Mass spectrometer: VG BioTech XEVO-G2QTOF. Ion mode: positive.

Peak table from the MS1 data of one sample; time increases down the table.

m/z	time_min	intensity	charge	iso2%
154.968	13.95	2.2e2	-	-
147.929	13.98	1.6e2	-	-
258.886	13.98	1.4e2	-	-
184.982	13.99	2.3e2	-	-
145.954	13.99	2.2e2	-	-
161.967	13.99	1.7e2	-	-
142.956	14.00	2.8e2	-	-
136.951	14.00	2.7e2	-	-
263.860	14.00	1.4e2	-	-
140.997	14.00	1.3e2	-	-
163.942	14.01	3.6e2	-	-
171.150	14.01	1.4e2	-	-
149.931	14.01	2.1e2	-	-
154.965	14.03	1.7e2	-	-
258.889	14.03	1.3e2	-	-
182.986	14.04	5.3e2	-	-
186.962	14.04	1.9e2	-	-
263.865	14.05	1.5e2	-	-
96.958	14.06	1.5e2	-	-
130.008	14.06	2.2e2	-	-
187.967	14.07	1.6e2	-	-
158.001	14.07	3.3e2	-	-
182.965	14.08	1.9e2	-	-
143.957	14.09	3.4e2	-	-
246.863	14.09	1.3e2	-	-
100.930	14.09	1.8e2	-	-
258.884	14.09	1.7e2	-	-
145.957	14.10	1.6e2	-	-
154.965	14.15	1.5e2	-	-
142.965	14.16	1.4e2	-	-
145.952	14.16	1.4e2	-	-
97.964	14.16	1.4e2	-	-
131.971	14.16	1.3e2	-	-
142.953	14.17	1.3e2	-	-
156.963	14.18	1.7e2	-	-
223.056	14.18	1.4e2	-	-
169.977	14.18	1.3e2	-	-
158.001	14.19	2.2e2	-	-
133.951	14.19	1.9e2	-	-
187.960	14.19	2.0e2	-	-
96.962	14.19	1.5e2	-	-
146.931	14.20	1.5e2	-	-
182.962	14.21	2.8e2	-	-
154.989	14.21	1.5e2	-	-
156.966	14.21	2.3e2	-	-
97.970	14.21	1.6e2	-	-
142.962	14.22	3.6e2	-	-
96.962	14.22	1.9e2	-	-
164.949	14.22	1.5e2	-	-
97.968	14.22	2.3e2	-	-
158.005	14.23	2.4e2	-	-
182.959	14.23	2.1e2	-	-
145.929	14.24	3.3e2	-	-
184.987	14.24	2.1e2	-	-
136.953	14.25	2.2e2	-	-
100.930	14.25	1.3e2	-	-
145.932	14.25	3.6e2	-	-
130.005	14.29	1.5e2	-	-
169.977	14.29	1.9e2	-	-
156.968	14.29	1.9e2	-	-
97.969	14.30	3.0e2	-	-
184.987	14.30	2.8e2	-	-
161.970	14.30	1.9e2	-	-
171.992	14.30	1.6e2	-	-
275.887	14.30	1.6e2	-	-
154.967	14.31	1.3e2	-	-
303.887	14.31	1.3e2	-	-
258.884	14.32	2.2e2	-	-
96.961	14.33	2.7e2	-	-
100.931	14.33	1.6e2	-	-
107.950	14.34	3.4e2	-	-
184.985	14.35	2.0e2	-	-
164.950	14.35	1.4e2	-	-
117.934	14.36	4.3e2	-	-
139.963	14.36	3.2e2	-	-
184.989	14.36	2.3e2	-	-
159.965	14.37	4.5e2	-	-
142.959	14.37	3.4e2	-	-
146.939	14.37	2.7e2	-	-
136.947	14.37	1.3e2	-	-
182.961	14.37	1.5e2	-	-
145.952	14.38	2.9e2	-	-
149.932	14.38	1.7e2	-	-
163.940	14.40	6.0e2	-	-
187.957	14.40	1.7e2	-	-
171.996	14.40	1.7e2	-	-
258.884	14.41	1.9e2	-	-
136.952	14.41	1.5e2	-	-
107.954	14.41	2.3e2	-	-
143.961	14.45	3.9e2	-	-
158.003	14.45	3.0e2	-	-
97.968	14.46	2.4e2	-	-
142.963	14.47	2.6e2	-	-
223.061	14.47	1.3e2	-	-
136.952	14.49	2.0e2	-	-
89.939	14.49	1.3e2	-	-
186.980	14.50	1.3e2	-	-
146.937	14.52	2.7e2	-	-
161.970	14.53	2.0e2	-	-
171.145	14.53	1.3e2	-	-
184.986	14.54	2.8e2	-	-
117.936	14.55	4.7e2	-	-
143.960	14.55	3.2e2	-	-
89.939	14.55	1.7e2	-	-
106.993	14.55	1.5e2	-	-
140.997	14.56	1.3e2	-	-
258.883	14.56	1.6e2	-	-
102.009	14.56	1.4e2	-	-
182.987	14.60	3.4e2	-	-
139.960	14.61	2.3e2	-	-
182.961	14.61	1.5e2	-	-
142.961	14.62	2.9e2	-	-
182.958	14.63	1.6e2	-	-
112.955	14.63	1.4e2	-	-
258.887	14.63	1.4e2	-	-
143.956	14.64	4.2e2	-	-
145.952	14.64	1.7e2	-	-
146.940	14.64	1.4e2	-	-
164.943	14.64	1.5e2	-	-
117.939	14.65	1.5e2	-	-
97.968	14.66	3.8e2	-	-
130.007	14.66	2.2e2	-	-
154.966	14.66	1.6e2	-	-
106.990	14.66	1.8e2	-	-
146.935	14.67	1.7e2	-	-
96.960	14.68	2.4e2	-	-
142.956	14.69	2.1e2	-	-
187.961	14.69	1.4e2	-	-
136.950	14.71	1.4e2	-	-
145.957	14.74	1.5e2	-	-
139.965	14.75	2.5e2	-	-
156.964	14.75	1.8e2	-	-
146.933	14.75	1.6e2	-	-
164.950	14.75	1.4e2	-	-
182.964	14.76	1.6e2	-	-
142.961	14.77	3.3e2	-	-
128.971	14.77	1.3e2	-	-
117.937	14.78	2.6e2	-	-
100.932	14.78	1.3e2	-	-
184.984	14.78	2.2e2	-	-
139.961	14.79	2.6e2	-	-
145.955	14.79	1.8e2	-	-
182.984	14.80	3.4e2	-	-
213.922	14.80	1.6e2	-	-
156.968	14.81	1.6e2	-	-
96.961	14.82	3.1e2	-	-
146.938	14.82	2.2e2	-	-
182.957	14.82	1.5e2	-	-
118.943	14.83	3.9e2	-	-
184.960	14.83	1.4e2	-	-
130.012	14.84	1.4e2	-	-
89.940	14.84	1.3e2	-	-
145.952	14.85	1.6e2	-	-
258.886	14.85	1.5e2	-	-
145.924	14.85	1.4e2	-	-
114.969	14.90	1.6e2	-	-
145.955	14.90	1.5e2	-	-
145.931	14.91	2.9e2	-	-
171.991	14.91	1.5e2	-	-
136.947	14.92	1.6e2	-	-
161.973	14.93	1.8e2	-	-
184.988	14.93	1.7e2	-	-
145.955	14.95	1.4e2	-	-
184.986	14.98	1.9e2	-	-
